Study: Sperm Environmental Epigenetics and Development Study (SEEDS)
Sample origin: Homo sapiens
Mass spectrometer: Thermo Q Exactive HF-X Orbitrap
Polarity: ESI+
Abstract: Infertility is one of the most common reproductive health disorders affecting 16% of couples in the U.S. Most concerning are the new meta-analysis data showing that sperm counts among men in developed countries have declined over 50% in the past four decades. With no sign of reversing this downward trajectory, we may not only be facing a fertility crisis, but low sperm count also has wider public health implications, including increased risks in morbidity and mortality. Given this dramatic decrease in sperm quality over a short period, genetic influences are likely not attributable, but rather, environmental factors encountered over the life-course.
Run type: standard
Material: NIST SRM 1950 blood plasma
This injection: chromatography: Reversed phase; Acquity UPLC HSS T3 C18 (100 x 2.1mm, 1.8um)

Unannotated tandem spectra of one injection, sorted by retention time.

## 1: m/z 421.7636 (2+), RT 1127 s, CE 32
Big peaks [>40%] | 86.0965 506.3607
Mid-size peaks [10-40%] | 125.0001 163.0152 170.9954 184.0729 335.1630 336.1692 337.1664 338.1644 502.3306 507.3643
Small peaks [<10%] | 71.0732 71.0859 81.0704 95.0857 153.0222 155.9633 165.0212 167.0375 171.9946 174.9915 181.0254 185.0127 186.0101 189.0050 190.0038 199.0268 225.0397 226.0434 239.0583 240.0571 334.1502 421.7632 447.2846 506.1879

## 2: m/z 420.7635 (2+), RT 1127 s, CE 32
Big peaks [>40%] | 335.1669 506.3610
Mid-size peaks [10-40%] | 86.0965 125.0001 163.0157 333.1513 334.1691 336.1710 502.3292 507.3627
Small peaks [<10%] | 71.0728 81.0704 181.0258 184.0728 237.0571 303.2180 321.2269 331.1375 337.1777 339.1942 357.2090 447.2892 503.3383 504.3359

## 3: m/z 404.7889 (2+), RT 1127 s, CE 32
Big peaks [>40%] | 303.2173 321.2277 506.3606
Mid-size peaks [10-40%] | 86.0966 163.0159 304.2206 322.2321 335.2445 507.3628
Small peaks [<10%] | 80.8116 81.3062 109.1022 122.5726 125.0004 149.5500 169.5475 175.7218 240.1008 336.2442 339.2390 361.2844 447.2888

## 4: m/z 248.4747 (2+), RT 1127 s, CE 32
Big peaks [>40%] | 146.9740 188.0217 220.4440 227.4526 236.4593
Mid-size peaks [10-40%] | 87.0443 96.9378 128.9638 147.9881 152.9826 159.0654 186.0052 189.0072 202.5772 203.0290 203.8799 216.0185 220.9420 227.9523 229.4485 233.1549 234.0262 236.9554 289.9153
Small peaks [<10%] | 51.5734 52.0896 84.7545

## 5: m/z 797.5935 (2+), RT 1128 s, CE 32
Big peaks [>40%] | 184.0735
Mid-size peaks [10-40%] | 146.9818 502.3292 506.3604 625.5148 786.6005 808.5829 809.5792
Small peaks [<10%] | 124.9998 163.0156 185.0773 503.3329 507.3637 603.5357 626.5162 738.5128 749.5058 750.5056 787.6152 797.5829 1092.8457 1093.8494

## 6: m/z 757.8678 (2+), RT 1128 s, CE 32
Big peaks [>40%] | 184.0736
Small peaks [<10%] | 125.0001 185.0778 439.9178 594.8934 596.8942 598.8925 599.8884 612.8943 757.8693 916.8405

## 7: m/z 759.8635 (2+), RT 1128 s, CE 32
Big peaks [>40%] | 184.0735
Small peaks [<10%] | 125.0000 185.0766 439.9149 598.8901 599.8999

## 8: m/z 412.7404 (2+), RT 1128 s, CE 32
Big peaks [>40%] | 319.1944 506.3608
Mid-size peaks [10-40%] | 86.0966 320.1970 337.2051 507.3687
Small peaks [<10%] | 81.0704 85.1017 100.1124 125.0002 157.0163 163.0148 184.0741 270.6425 302.8127 319.2797 323.2258 338.2121 341.2362 351.2216 361.1807 447.2790 502.3307 506.1896

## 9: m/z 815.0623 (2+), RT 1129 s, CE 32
Big peaks [>40%] | 502.3295 506.3611
Mid-size peaks [10-40%] | 125.0001 163.0157 184.0735 503.3333 507.3642 524.2651 603.5355
Small peaks [<10%] | 181.0257 363.9860 443.2557 447.2854 504.3414 520.2322 521.2320 525.2642 526.2634 558.2479 562.2850 604.5386 842.5152 843.5191 966.5156 1025.5898 1122.7759 1123.7671 1124.7460 1126.8044 1127.7891 1128.7660

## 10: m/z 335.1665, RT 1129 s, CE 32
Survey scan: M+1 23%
Big peaks [>40%] | 335.1686
Mid-size peaks [10-40%] | 303.2158 321.2268 333.1507
Small peaks [<10%] | 55.9347 56.9426 70.9578 72.9374 90.9482 126.9849 128.9639 164.9991 174.9919 178.9807 185.0131 189.0058 200.8791 201.0361 203.0187 215.0523 216.8736 218.8876 227.0546 237.0564 241.0544 243.0708 255.0672 279.0881 281.1007 283.1155 288.9711 303.1439 306.9821 320.9319 329.1200 331.1347

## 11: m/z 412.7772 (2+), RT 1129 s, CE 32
Big peaks [>40%] | 319.1947 506.3601
Mid-size peaks [10-40%] | 86.0964 320.1973 337.2054 507.3642
Small peaks [<10%] | 71.0728 100.1125 124.9994 163.0163 181.0286 184.0753 270.6425 301.1373 302.8052 319.1069 319.2813 323.2256 338.2104 341.2376 351.2205 447.2866 464.3541 502.3225

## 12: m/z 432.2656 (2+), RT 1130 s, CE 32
Big peaks [>40%] | 423.2847
Mid-size peaks [10-40%] | 86.0963 184.0736 255.0073 256.0033 262.2534 358.1707 359.1656 422.7885 423.7882 453.8911 506.3576
Small peaks [<10%] | 75.3437 80.8138 88.2287 89.0598 95.6923 301.7930 357.1729 442.1150 612.5721
